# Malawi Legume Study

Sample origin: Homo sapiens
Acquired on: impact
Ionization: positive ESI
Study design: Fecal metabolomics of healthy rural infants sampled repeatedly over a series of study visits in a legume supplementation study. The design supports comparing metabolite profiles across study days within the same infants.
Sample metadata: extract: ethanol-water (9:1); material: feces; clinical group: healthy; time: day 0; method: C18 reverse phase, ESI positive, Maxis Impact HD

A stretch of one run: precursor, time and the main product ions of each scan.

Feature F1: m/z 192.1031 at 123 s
[121.0389, 8];
[122.0129, 7];
[148.0122, 10];
[149.0836, 14];
[154.9506, 8];
[158.9967, 6];
[167.9760, 6];
[174.9894, 9];
[192.1002, 100]

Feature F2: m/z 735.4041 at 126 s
[141.1012, 13];
[169.0978, 10];
[177.0899, 8];
[266.1502, 23];
[317.8474, 9];
[366.2146, 8];
[371.1948, 56];
[372.1940, 25];
[517.9714, 9];
[594.5805, 11];
[632.8833, 8];
[664.3164, 8];
[664.3569, 12];
[735.4082, 100]

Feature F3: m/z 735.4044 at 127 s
[126.0605, 4];
[141.1006, 7];
[167.1185, 8];
[169.0965, 22];
[169.1309, 4];
[199.1129, 5];
[266.1483, 7];
[274.1408, 14];
[337.2310, 10];
[365.2205, 12];
[371.1920, 56];
[372.1919, 19];
[664.3677, 6];
[735.4012, 100]

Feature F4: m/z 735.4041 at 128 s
[141.1013, 15];
[169.0969, 21];
[171.1092, 5];
[195.1141, 5];
[197.1321, 5];
[266.1519, 16];
[274.1393, 29];
[294.1828, 7];
[337.2229, 9];
[365.2209, 9];
[371.1920, 73];
[372.1936, 12];
[373.1975, 4];
[735.4051, 100]

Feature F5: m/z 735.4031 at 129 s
[141.1025, 10];
[169.0969, 17];
[171.1137, 6];
[177.0903, 3];
[195.1157, 6];
[266.1506, 12];
[274.1387, 9];
[275.1468, 3];
[294.1855, 5];
[365.2171, 9];
[371.1924, 56];
[372.1946, 8];
[567.3117, 3];
[735.4041, 100]

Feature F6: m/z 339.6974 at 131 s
[126.0539, 10];
[141.1102, 8];
[146.0649, 9];
[169.0978, 24];
[217.1201, 13];
[252.1650, 9];
[266.1493, 15];
[266.1847, 8];
[294.1816, 10];
[295.6758, 9];
[296.1599, 13];
[314.1702, 23];
[337.1151, 23];
[338.1088, 100]

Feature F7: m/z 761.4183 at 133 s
[92.0496, 12];
[126.0510, 13];
[127.0909, 14];
[155.0829, 16];
[170.1334, 12];
[195.1098, 30];
[274.1341, 13];
[303.1509, 13];
[371.1881, 19];
[432.1251, 12];
[445.2281, 12];
[454.0830, 13];
[607.3416, 20];
[761.4175, 100]

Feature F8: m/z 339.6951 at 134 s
[136.0701, 7];
[141.1025, 17];
[155.0805, 9];
[169.0984, 17];
[210.1139, 10];
[217.1178, 11];
[223.1129, 8];
[266.1655, 16];
[295.1740, 11];
[295.2274, 8];
[296.1617, 9];
[314.1572, 13];
[337.0858, 9];
[338.1123, 100]

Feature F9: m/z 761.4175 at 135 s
[127.0858, 14];
[155.0811, 17];
[204.0885, 9];
[209.0763, 9];
[217.1170, 18];
[224.0662, 11];
[252.1424, 15];
[314.1786, 26];
[371.1896, 11];
[420.2598, 16];
[445.2390, 10];
[518.3406, 9];
[683.2018, 9];
[761.4165, 100]

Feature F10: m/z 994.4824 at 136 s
[217.1170, 20];
[266.1889, 14];
[291.0937, 16];
[294.1765, 16];
[314.1697, 79];
[538.2327, 13];
[554.2478, 14];
[607.3377, 29];
[608.3400, 14];
[617.5365, 13];
[653.3192, 14];
[681.3103, 21];
[812.2879, 13];
[994.4775, 100]

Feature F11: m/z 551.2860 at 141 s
[129.1407, 11];
[131.0007, 6];
[171.1530, 7];
[175.0915, 6];
[176.2079, 8];
[217.1212, 6];
[242.1200, 7];
[267.0686, 7];
[358.4358, 6];
[408.0528, 6];
[450.2698, 8];
[452.2132, 9];
[510.3568, 6];
[551.2869, 100]

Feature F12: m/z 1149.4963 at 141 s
[199.0787, 14];
[203.1062, 10];
[204.0948, 13];
[245.1141, 60];
[273.1265, 11];
[342.1686, 100];
[343.1686, 22];
[344.1805, 13];
[424.1619, 11];
[500.2464, 20];
[800.3573, 14];
[1003.4439, 37];
[1091.6929, 11];
[1149.4890, 86]

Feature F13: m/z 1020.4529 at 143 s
[213.1261, 49];
[239.1233, 10];
[270.1437, 14];
[273.1343, 11];
[302.1355, 12];
[303.1485, 8];
[371.1976, 11];
[576.9760, 8];
[605.2491, 11];
[671.3121, 29];
[874.3929, 11];
[875.4022, 9];
[1016.4991, 9];
[1020.4491, 100]

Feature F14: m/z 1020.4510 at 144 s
[204.0877, 18];
[213.1246, 47];
[214.1260, 19];
[270.1526, 7];
[271.1482, 8];
[273.1365, 25];
[301.1306, 15];
[371.1869, 7];
[402.1770, 8];
[504.2057, 13];
[671.3150, 26];
[672.3091, 6];
[874.3929, 28];
[1020.4519, 100]

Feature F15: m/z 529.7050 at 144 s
[75.0449, 12];
[206.0260, 9];
[229.0509, 8];
[348.1320, 9];
[350.1382, 7];
[378.8723, 8];
[396.6543, 11];
[408.1380, 10];
[411.6608, 7];
[430.1613, 7];
[456.6765, 89];
[457.1777, 21];
[457.6871, 9];
[529.7038, 100]

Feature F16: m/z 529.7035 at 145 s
[126.0517, 9];
[250.0147, 7];
[287.0970, 7];
[303.1051, 12];
[348.1227, 8];
[393.6503, 10];
[399.1393, 8];
[447.4434, 7];
[456.6764, 64];
[457.1738, 44];
[457.6831, 15];
[470.2730, 9];
[478.9420, 9];
[529.7004, 100]

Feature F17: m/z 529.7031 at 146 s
[185.1317, 12];
[186.0901, 11];
[281.2740, 13];
[306.1158, 11];
[324.1069, 12];
[348.1268, 17];
[353.0467, 11];
[355.1328, 12];
[389.1537, 12];
[396.6506, 26];
[397.1476, 17];
[456.6710, 43];
[457.1822, 11];
[529.7016, 100]

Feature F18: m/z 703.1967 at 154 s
[126.0552, 21];
[162.0549, 100];
[163.0597, 16];
[190.0520, 70];
[208.0582, 11];
[279.0690, 12];
[316.0832, 28];
[334.0942, 30];
[352.1014, 24];
[499.1340, 13];
[507.7256, 12];
[631.1754, 14];
[644.0067, 34];
[703.2030, 91]

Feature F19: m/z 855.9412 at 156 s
[195.1132, 13];
[199.1099, 9];
[274.1386, 21];
[294.1896, 13];
[339.0967, 8];
[365.2202, 12];
[371.1924, 100];
[372.1992, 11];
[439.1984, 11];
[554.4200, 8];
[630.3215, 10];
[664.3690, 27];
[683.3287, 9];
[852.4211, 11]

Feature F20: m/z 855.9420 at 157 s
[169.0992, 25];
[274.1314, 10];
[294.1820, 12];
[365.2147, 12];
[371.1912, 100];
[372.1896, 13];
[447.0391, 10];
[586.3122, 10];
[653.2836, 9];
[664.3586, 16];
[665.3843, 13];
[683.2947, 9];
[684.3035, 10];
[855.9438, 16]

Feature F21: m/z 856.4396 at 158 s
[195.1139, 6];
[274.1404, 21];
[365.2171, 22];
[371.1936, 100];
[372.2018, 15];
[446.0775, 10];
[561.2098, 6];
[568.2584, 6];
[655.3137, 9];
[658.3959, 7];
[664.3711, 31];
[678.2753, 7];
[834.5881, 7];
[847.4614, 12]

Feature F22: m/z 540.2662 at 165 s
[84.0843, 26];
[86.0987, 23];
[118.0913, 22];
[147.0435, 100];
[174.1164, 62];
[203.1202, 25];
[204.1013, 80];
[275.1903, 24];
[325.0799, 35];
[351.8144, 29];
[394.2311, 41];
[479.2271, 22];
[504.7038, 24];
[505.2499, 22]

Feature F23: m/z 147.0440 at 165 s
[91.0534, 9];
[104.0418, 3];
[105.0341, 6];
[106.0052, 4];
[119.0500, 49];
[120.0521, 3];
[144.0609, 2];
[147.0457, 100]

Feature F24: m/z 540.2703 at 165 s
[147.0445, 49];
[148.0482, 9];
[174.1129, 30];
[175.1151, 6];
[204.1035, 31];
[235.0773, 6];
[275.1773, 24];
[359.1323, 6];
[360.1146, 6];
[394.2326, 16];
[465.6962, 6];
[532.6233, 6];
[537.3237, 10];
[540.2701, 100]

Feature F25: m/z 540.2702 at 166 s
[119.0529, 12];
[147.0451, 82];
[174.1116, 47];
[175.1143, 9];
[204.1022, 42];
[217.1164, 8];
[221.1275, 17];
[274.1631, 10];
[376.2181, 26];
[394.2326, 36];
[460.5553, 9];
[538.2446, 8];
[538.3033, 9];
[540.2766, 100]

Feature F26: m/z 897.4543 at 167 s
[146.0577, 6];
[207.0680, 6];
[314.1723, 7];
[334.1004, 6];
[371.1942, 9];
[438.2338, 6];
[460.2208, 100];
[461.2282, 20];
[462.2244, 12];
[530.9061, 7];
[618.7209, 6];
[683.3084, 8];
[815.7556, 6];
[831.9346, 9]

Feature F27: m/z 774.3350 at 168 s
[213.1256, 10];
[228.1813, 11];
[238.1081, 10];
[272.1288, 11];
[324.3945, 11];
[331.2088, 10];
[385.2028, 11];
[415.2078, 13];
[437.0189, 10];
[460.2236, 100];
[461.2166, 28];
[608.2012, 12];
[616.1078, 10];
[772.3704, 10]

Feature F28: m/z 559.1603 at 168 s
[118.9935, 11];
[134.0589, 10];
[141.0672, 11];
[162.0562, 100];
[185.0914, 11];
[190.0446, 17];
[208.0641, 15];
[217.1179, 12];
[316.0851, 14];
[352.0995, 11];
[371.2018, 10];
[429.0413, 14];
[430.3885, 11];
[556.1548, 12]

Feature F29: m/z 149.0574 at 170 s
[84.9604, 8];
[88.9343, 8];
[89.9947, 7];
[105.0335, 31];
[109.0772, 5];
[128.0196, 6];
[131.0919, 5];
[149.0604, 100]

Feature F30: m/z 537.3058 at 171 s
[100.0747, 6];
[135.0369, 3];
[147.0449, 11];
[148.0504, 12];
[171.1518, 22];
[203.1176, 3];
[204.1034, 11];
[275.1743, 14];
[391.2692, 13];
[392.2717, 5];
[440.1980, 4];
[450.6933, 3];
[481.4929, 4];
[537.3054, 100]

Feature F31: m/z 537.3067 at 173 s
[147.0439, 32];
[171.1160, 6];
[171.1508, 17];
[172.1439, 5];
[177.0529, 8];
[204.1004, 8];
[215.1417, 7];
[275.1767, 8];
[276.1768, 8];
[337.0971, 6];
[373.2571, 6];
[391.2735, 16];
[517.8227, 7];
[537.3110, 100]

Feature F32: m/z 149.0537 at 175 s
[88.0302, 26];
[98.9751, 24];
[105.0331, 100];
[107.0451, 36];
[120.0174, 15];
[121.0866, 32];
[122.0180, 15];
[132.0003, 25];
[139.0410, 15];
[142.0027, 27];
[146.0305, 15]

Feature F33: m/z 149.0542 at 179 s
[89.0127, 28];
[100.0095, 23];
[105.0323, 100];
[108.0565, 22];
[108.9610, 21];
[118.0457, 23];
[122.0173, 19];
[123.0798, 15];
[147.0349, 20]

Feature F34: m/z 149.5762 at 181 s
[93.0688, 22];
[105.0364, 100];
[106.0356, 29];
[113.9593, 16];
[122.0223, 33];
[130.9411, 12];
[146.0278, 21];
[147.0338, 18]

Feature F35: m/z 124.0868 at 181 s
[84.9603, 19];
[95.0355, 6];
[102.9583, 13];
[124.0893, 100]

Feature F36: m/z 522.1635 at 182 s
[117.0340, 6];
[136.0736, 4];
[145.0285, 19];
[149.0613, 7];
[177.0072, 4];
[177.0556, 100];
[178.0584, 9];
[179.0589, 5];
[248.1369, 5];
[266.1319, 4];
[337.1018, 8];
[345.1112, 12];
[441.2011, 8];
[522.1592, 7]

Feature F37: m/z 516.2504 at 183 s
[134.1022, 14];
[149.0578, 11];
[162.0527, 12];
[177.0554, 54];
[260.1282, 100];
[261.1323, 22];
[294.9640, 10];
[320.0556, 10];
[389.9238, 11];
[392.1755, 24];
[423.4810, 10];
[483.3841, 10];
[508.7092, 14];
[516.2504, 25]

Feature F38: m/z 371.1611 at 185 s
[155.0853, 4];
[169.9789, 5];
[179.0223, 6];
[226.9895, 5];
[241.0975, 8];
[272.1938, 6];
[279.0971, 5];
[283.0595, 5];
[337.0862, 6];
[339.7170, 5];
[348.9926, 5];
[353.1562, 7];
[360.6861, 5];
[371.1606, 100]

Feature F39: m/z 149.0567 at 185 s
[95.0483, 9];
[97.0781, 11];
[105.0330, 22];
[117.0757, 10];
[132.0009, 8];
[133.0794, 7];
[134.0201, 11];
[144.9853, 5];
[149.0595, 100]

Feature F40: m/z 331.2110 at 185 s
[105.0300, 11];
[113.0929, 6];
[122.0985, 6];
[130.9651, 5];
[148.0848, 8];
[149.0613, 100];
[150.0549, 6];
[169.0854, 8];
[207.1340, 7];
[235.0578, 7];
[248.0921, 7];
[252.1225, 5];
[258.0688, 6];
[331.2133, 26]

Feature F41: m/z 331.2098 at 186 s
[105.0293, 5];
[149.0608, 100];
[150.0674, 7];
[163.1088, 6];
[164.9278, 5];
[188.1763, 5];
[216.1039, 5];
[219.0378, 7];
[254.2068, 5];
[275.1978, 5];
[311.1270, 5];
[317.0204, 7];
[321.1267, 5];
[331.2091, 40]

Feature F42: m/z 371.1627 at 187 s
[89.0602, 6];
[97.0351, 7];
[171.0480, 5];
[191.0700, 5];
[207.0644, 9];
[270.0316, 5];
[287.9888, 5];
[337.0635, 6];
[349.0110, 10];
[352.1526, 5];
[353.1473, 7];
[357.9993, 9];
[360.6601, 6];
[371.1601, 100]

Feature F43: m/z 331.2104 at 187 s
[89.0596, 4];
[95.0576, 4];
[103.0403, 5];
[134.9934, 4];
[149.0591, 54];
[150.0701, 5];
[197.0098, 4];
[208.0781, 5];
[213.1678, 5];
[234.9912, 4];
[240.0913, 6];
[284.0022, 5];
[329.1896, 11];
[331.2084, 100]

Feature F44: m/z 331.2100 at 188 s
[105.0440, 2];
[135.1346, 3];
[149.0603, 40];
[150.0647, 5];
[158.0580, 2];
[177.1738, 2];
[238.9961, 2];
[240.0831, 2];
[241.0602, 2];
[246.9930, 2];
[251.0951, 2];
[318.1000, 2];
[329.2017, 5];
[331.2105, 100]

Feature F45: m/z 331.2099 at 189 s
[105.0321, 3];
[116.0761, 3];
[137.1388, 4];
[149.0587, 28];
[150.0632, 4];
[235.9978, 3];
[290.0537, 4];
[298.1898, 4];
[303.9528, 3];
[326.2023, 3];
[329.1549, 5];
[329.1969, 7];
[329.2285, 3];
[331.2106, 100]

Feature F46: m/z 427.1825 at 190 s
[117.0335, 15];
[135.0462, 6];
[145.0296, 21];
[149.0562, 6];
[162.0299, 6];
[163.0403, 24];
[177.0531, 100];
[178.0589, 7];
[180.0839, 5];
[251.1407, 19];
[265.1562, 55];
[266.1573, 13];
[305.1497, 11];
[427.1865, 33]

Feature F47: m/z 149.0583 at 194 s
[105.0353, 27];
[132.0032, 5];
[146.8851, 6];
[149.0602, 100]

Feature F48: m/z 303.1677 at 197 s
[120.0797, 12];
[124.0791, 29];
[129.1039, 10];
[136.0716, 9];
[138.1006, 10];
[141.9273, 12];
[180.1036, 100];
[195.0385, 10];
[215.0291, 10];
[221.1454, 9];
[235.9683, 13];
[252.0558, 9];
[261.1267, 10];
[301.1526, 10]

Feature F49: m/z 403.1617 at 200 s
[81.0726, 5];
[125.0350, 6];
[151.0105, 8];
[261.2014, 5];
[297.9956, 6];
[303.1747, 5];
[338.1495, 5];
[354.1209, 6];
[361.0208, 7];
[376.0325, 5];
[378.0058, 5];
[378.9939, 5];
[401.1962, 6];
[403.1612, 100]

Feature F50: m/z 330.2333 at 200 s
[109.0993, 9];
[127.1104, 14];
[147.1211, 8];
[149.0607, 100];
[157.0982, 8];
[172.0083, 8];
[208.0953, 8];
[233.0255, 7];
[244.0871, 8];
[265.0928, 7];
[277.0988, 8];
[307.0906, 8];
[312.2604, 7];
[330.2362, 29]

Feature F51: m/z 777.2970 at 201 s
[87.9757, 6];
[162.0556, 8];
[307.0797, 7];
[307.1305, 6];
[337.1100, 5];
[463.1844, 100];
[464.1632, 9];
[464.1934, 30];
[465.1841, 11];
[477.0714, 7];
[486.2743, 8];
[532.7218, 5];
[539.1237, 6];
[559.1903, 6]

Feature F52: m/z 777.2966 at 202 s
[175.0377, 9];
[237.0322, 9];
[301.1476, 9];
[322.3091, 9];
[350.9964, 9];
[375.0831, 9];
[428.1571, 16];
[463.1836, 100];
[464.1901, 35];
[465.1900, 13];
[531.6189, 9];
[543.9424, 11];
[568.5908, 12];
[636.1665, 10]

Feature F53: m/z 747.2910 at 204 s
[110.0781, 7];
[112.0880, 6];
[159.0666, 6];
[257.1321, 6];
[263.1245, 6];
[264.0186, 9];
[433.1729, 100];
[434.1786, 44];
[499.2077, 10];
[499.6561, 7];
[554.2474, 9];
[673.2280, 7];
[705.0010, 6];
[709.6790, 7]

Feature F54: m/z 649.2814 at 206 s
[177.0576, 18];
[205.1422, 6];
[209.0645, 6];
[219.0240, 8];
[337.0629, 13];
[337.1066, 100];
[338.1102, 56];
[349.6835, 8];
[399.6519, 8];
[457.0224, 10];
[485.9316, 7];
[493.3930, 7];
[584.8916, 8];
[647.0347, 6]

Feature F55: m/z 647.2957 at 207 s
[181.0557, 17];
[221.1813, 15];
[279.0594, 12];
[293.0886, 13];
[337.1061, 100];
[423.0889, 14];
[423.3752, 20];
[425.0800, 11];
[441.3721, 15];
[497.0814, 36];
[557.1106, 29];
[644.0297, 12];
[645.0172, 12];
[647.2955, 35]

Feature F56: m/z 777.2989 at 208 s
[157.0536, 5];
[174.0628, 5];
[269.0107, 5];
[294.1869, 5];
[436.1701, 5];
[461.9082, 5];
[463.1065, 5];
[463.1467, 11];
[463.1849, 100];
[464.1929, 26];
[474.4807, 6];
[532.1261, 5];
[634.5928, 6];
[656.8900, 5]

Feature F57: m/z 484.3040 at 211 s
[110.0683, 18];
[147.0370, 13];
[173.0808, 12];
[186.1308, 15];
[207.1312, 12];
[216.0307, 12];
[333.9023, 13];
[337.1049, 30];
[342.1331, 12];
[348.1292, 14];
[361.1891, 13];
[417.1899, 13];
[482.5353, 15];
[484.3031, 100]

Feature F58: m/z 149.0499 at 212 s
[105.0108, 18];
[105.0327, 100];
[106.0361, 24]

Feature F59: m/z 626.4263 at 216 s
[216.1401, 6];
[245.9381, 4];
[246.9210, 5];
[267.9353, 6];
[289.9427, 4];
[290.0030, 5];
[395.9765, 5];
[396.9740, 6];
[541.0057, 6];
[559.0181, 5];
[622.9497, 4];
[623.0349, 100];
[624.0373, 32];
[626.4254, 31]

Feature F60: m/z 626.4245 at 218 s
[199.1807, 5];
[247.9267, 6];
[248.9441, 4];
[290.9302, 4];
[400.2607, 5];
[475.9771, 4];
[476.0055, 4];
[495.1561, 4];
[541.0207, 8];
[557.9811, 4];
[622.0361, 7];
[623.0356, 100];
[624.0306, 34];
[626.4204, 15]

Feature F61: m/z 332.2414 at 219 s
[95.0471, 7];
[109.1017, 8];
[114.9533, 9];
[145.0498, 11];
[149.0616, 100];
[150.0628, 12];
[158.9291, 9];
[191.0630, 8];
[201.1151, 9];
[207.0242, 9];
[313.0941, 8];
[323.1379, 17];
[323.9789, 8];
[330.2345, 8]

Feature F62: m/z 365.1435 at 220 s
[116.0797, 63];
[132.0486, 65];
[133.9753, 98];
[146.1051, 78];
[156.0779, 70];
[195.0665, 63];
[197.0226, 73];
[254.0920, 73];
[289.0380, 82];
[292.1280, 70];
[313.9927, 100];
[323.1023, 73];
[323.1393, 65];
[337.2135, 70]

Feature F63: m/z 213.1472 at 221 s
[95.0482, 9];
[114.0616, 7];
[114.9518, 6];
[125.9730, 12];
[144.0011, 19];
[162.0118, 7];
[169.0874, 6];
[172.0849, 9];
[186.9816, 10];
[195.0449, 11];
[195.1113, 12];
[196.1303, 7];
[198.0112, 7];
[213.1485, 100]

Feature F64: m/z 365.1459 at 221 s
[98.0689, 53];
[144.0835, 41];
[159.1041, 43];
[164.0860, 43];
[167.1121, 69];
[229.8340, 52];
[291.1793, 64];
[303.9853, 45];
[304.7005, 55];
[323.1368, 100];
[324.1355, 43];
[326.1465, 57];
[333.1818, 59];
[353.1912, 52]

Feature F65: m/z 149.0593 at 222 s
[105.0182, 5];
[105.0422, 12];
[122.0209, 9];
[149.0628, 100]

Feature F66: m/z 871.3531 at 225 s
[116.0734, 9];
[134.0373, 8];
[345.2478, 10];
[417.1435, 9];
[451.8712, 8];
[492.1359, 8];
[546.6348, 8];
[572.2783, 10];
[612.8821, 11];
[624.3146, 8];
[645.0187, 8];
[850.3800, 10];
[868.3776, 13];
[871.3492, 100]

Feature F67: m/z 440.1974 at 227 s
[145.0282, 18];
[149.0631, 6];
[177.0565, 100];
[178.0580, 9];
[182.9573, 4];
[248.1304, 4];
[256.0723, 4];
[265.1608, 4];
[306.0471, 4];
[323.0934, 13];
[400.2620, 4];
[415.6621, 5];
[422.1662, 5];
[437.2987, 4]

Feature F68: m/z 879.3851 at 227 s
[145.0263, 36];
[177.0549, 100];
[248.1328, 21];
[298.1080, 14];
[323.0902, 67];
[324.0923, 22];
[411.1931, 34];
[422.1649, 21];
[437.1702, 17];
[439.1874, 64];
[440.1890, 24];
[615.2357, 67];
[616.2345, 20];
[879.3907, 82]

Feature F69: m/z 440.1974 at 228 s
[117.0375, 13];
[134.0390, 13];
[145.0290, 26];
[149.0600, 10];
[163.1125, 10];
[177.0562, 100];
[178.0595, 10];
[201.8987, 7];
[263.0648, 8];
[265.0902, 10];
[265.1543, 11];
[323.0898, 23];
[362.0885, 8];
[440.1955, 12]

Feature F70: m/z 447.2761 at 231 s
[142.0296, 4];
[143.0702, 4];
[149.0598, 6];
[157.1081, 6];
[177.0602, 11];
[201.0465, 4];
[213.0886, 5];
[215.1407, 4];
[289.0465, 4];
[356.2839, 5];
[361.1996, 4];
[389.2667, 6];
[417.0190, 4];
[447.2743, 100]

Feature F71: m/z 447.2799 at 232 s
[147.0473, 64];
[159.0022, 68];
[282.2001, 73];
[293.2090, 100];
[294.1824, 61];
[301.1096, 66];
[310.1257, 80];
[334.3750, 68];
[347.0325, 80];
[358.1136, 80];
[365.3710, 89];
[407.0539, 86];
[430.2404, 68];
[445.2202, 75]

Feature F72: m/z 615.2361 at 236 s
[145.0293, 30];
[167.1162, 11];
[177.0550, 100];
[178.0596, 15];
[201.0529, 12];
[256.0638, 27];
[305.1770, 20];
[324.2126, 13];
[337.1018, 14];
[354.1442, 11];
[397.9247, 16];
[439.1880, 40];
[524.0792, 11];
[615.2333, 38]

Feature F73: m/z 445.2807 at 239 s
[86.1001, 12];
[129.0686, 9];
[177.0548, 14];
[197.1362, 9];
[215.0320, 10];
[251.0049, 9];
[338.6840, 11];
[365.0944, 12];
[383.2062, 9];
[387.8136, 11];
[400.0743, 9];
[432.9104, 11];
[443.2754, 10];
[445.2779, 100]

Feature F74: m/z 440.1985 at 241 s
[96.0930, 11];
[117.0879, 8];
[145.0298, 16];
[177.0268, 10];
[177.0553, 100];
[248.1481, 9];
[291.0654, 10];
[295.2158, 9];
[319.0573, 8];
[344.1858, 9];
[345.1116, 10];
[351.0894, 12];
[382.0390, 8];
[422.1844, 9]

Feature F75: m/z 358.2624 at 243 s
[85.0301, 9];
[134.0987, 8];
[144.1025, 13];
[145.1068, 8];
[163.0636, 12];
[178.1408, 10];
[180.1024, 9];
[236.9804, 8];
[249.1019, 11];
[261.1632, 8];
[332.1236, 9];
[335.1354, 11];
[347.0819, 8];
[358.2626, 100]

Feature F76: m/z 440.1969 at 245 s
[135.1239, 5];
[140.0807, 5];
[145.0309, 19];
[177.0552, 100];
[178.0620, 11];
[180.1069, 5];
[215.0808, 5];
[222.0763, 6];
[265.1660, 6];
[291.1304, 6];
[308.0719, 6];
[325.0905, 6];
[326.1135, 7];
[351.0851, 5]

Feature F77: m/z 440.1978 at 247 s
[145.0278, 31];
[177.0554, 100];
[178.0581, 17];
[179.1444, 4];
[264.0795, 4];
[265.0921, 3];
[267.1643, 4];
[293.0821, 5];
[308.0709, 13];
[308.1067, 4];
[309.0659, 3];
[347.1136, 4];
[351.0914, 4];
[352.0896, 6]

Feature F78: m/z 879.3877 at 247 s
[117.0427, 13];
[145.0280, 17];
[177.0550, 71];
[308.0758, 28];
[323.1060, 12];
[325.1063, 18];
[351.0934, 43];
[418.6554, 16];
[439.1900, 48];
[666.1658, 15];
[703.3433, 43];
[704.3376, 38];
[751.6110, 14];
[879.3899, 100]

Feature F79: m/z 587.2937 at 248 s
[164.0727, 10];
[284.1511, 6];
[337.0987, 6];
[343.1680, 100];
[344.1736, 23];
[383.3330, 5];
[404.1959, 5];
[462.1960, 13];
[463.2053, 5];
[464.2198, 16];
[465.2290, 13];
[466.2279, 7];
[585.2806, 5];
[587.2925, 31]

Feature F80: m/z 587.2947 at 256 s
[211.1255, 13];
[343.1669, 100];
[344.1748, 48];
[346.1993, 11];
[360.2132, 13];
[404.2039, 12];
[405.2108, 6];
[406.2013, 7];
[462.2086, 33];
[463.2154, 21];
[464.2193, 11];
[465.2277, 19];
[585.2673, 14];
[587.2892, 56]

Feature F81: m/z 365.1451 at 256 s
[121.0764, 10];
[149.0250, 10];
[154.0262, 9];
[177.9882, 8];
[184.1250, 10];
[188.0442, 13];
[190.9191, 8];
[199.1812, 12];
[240.1451, 8];
[275.9667, 10];
[279.8818, 9];
[328.2223, 12];
[342.1822, 10];
[365.1403, 100]

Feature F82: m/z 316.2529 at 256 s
[85.0112, 4];
[85.0298, 19];
[94.0319, 4];
[105.0345, 15];
[106.0370, 4];
[145.0164, 4];
[149.0605, 100];
[150.0626, 5];
[173.0132, 4];
[257.1775, 9];
[292.6832, 5];
[295.2048, 4];
[314.0082, 4];
[316.2521, 24]

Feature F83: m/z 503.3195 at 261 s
[97.0652, 8];
[135.0808, 9];
[173.1398, 8];
[224.2087, 7];
[229.1603, 8];
[291.2090, 8];
[321.2342, 13];
[370.1180, 8];
[446.2853, 8];
[486.2929, 8];
[488.0330, 8];
[501.2781, 8];
[501.3596, 17];
[503.3251, 100]

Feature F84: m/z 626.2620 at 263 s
[147.0417, 5];
[177.0548, 9];
[243.9470, 4];
[245.9422, 7];
[246.9191, 9];
[289.9478, 5];
[290.9319, 6];
[334.9545, 4];
[351.9570, 5];
[622.0334, 14];
[623.0330, 100];
[623.3943, 7];
[624.0402, 23];
[624.3983, 4]

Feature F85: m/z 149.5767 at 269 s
[91.0533, 28];
[99.9501, 37];
[105.0119, 26];
[105.0349, 100];
[106.0368, 31];
[108.0400, 31];
[115.0107, 22];
[119.0053, 37];
[121.0260, 23];
[122.0198, 37];
[127.0719, 30];
[128.0237, 28];
[138.0680, 60];
[147.0582, 27]

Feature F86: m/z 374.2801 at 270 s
[119.0863, 5];
[145.1006, 5];
[159.1187, 7];
[199.1493, 4];
[213.1653, 7];
[239.1818, 7];
[245.1557, 8];
[247.1717, 6];
[261.1866, 4];
[337.2561, 7];
[355.2655, 100];
[356.2704, 27];
[357.2746, 4];
[374.2791, 21]

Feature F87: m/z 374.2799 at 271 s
[145.1027, 6];
[159.1181, 5];
[185.1339, 4];
[199.1497, 5];
[213.1656, 6];
[227.1809, 4];
[239.1814, 10];
[245.1550, 8];
[254.2052, 6];
[337.2549, 6];
[355.2659, 100];
[356.2693, 30];
[357.2735, 4];
[374.2792, 11]

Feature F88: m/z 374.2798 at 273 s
[145.1026, 5];
[159.1179, 7];
[185.1340, 4];
[199.1495, 5];
[213.1662, 5];
[227.1801, 4];
[239.1802, 8];
[245.1562, 8];
[254.2038, 6];
[273.1880, 4];
[337.2567, 6];
[355.2658, 100];
[356.2693, 29];
[374.2809, 10]

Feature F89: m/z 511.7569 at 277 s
[85.0328, 7];
[109.1030, 6];
[170.9976, 9];
[185.0145, 9];
[279.0393, 17];
[293.0224, 8];
[335.0319, 8];
[481.0881, 25];
[491.2410, 7];
[500.2505, 100];
[500.7547, 57];
[501.2449, 17];
[502.2498, 8];
[511.7624, 12]

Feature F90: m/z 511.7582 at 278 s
[93.0741, 8];
[135.1185, 8];
[175.1494, 11];
[196.9727, 8];
[201.1658, 10];
[279.0456, 8];
[369.3529, 7];
[439.0732, 9];
[481.0944, 15];
[500.1802, 8];
[500.2511, 100];
[500.7546, 62];
[501.2599, 16];
[502.7617, 8]

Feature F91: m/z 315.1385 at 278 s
[85.0328, 11];
[122.0627, 15];
[124.0769, 14];
[149.0611, 100];
[180.1032, 69];
[181.1094, 12];
[204.0376, 10];
[222.0428, 15];
[240.0556, 20];
[242.0701, 11];
[258.0714, 15];
[301.1528, 24];
[303.1695, 16];
[307.1462, 10]
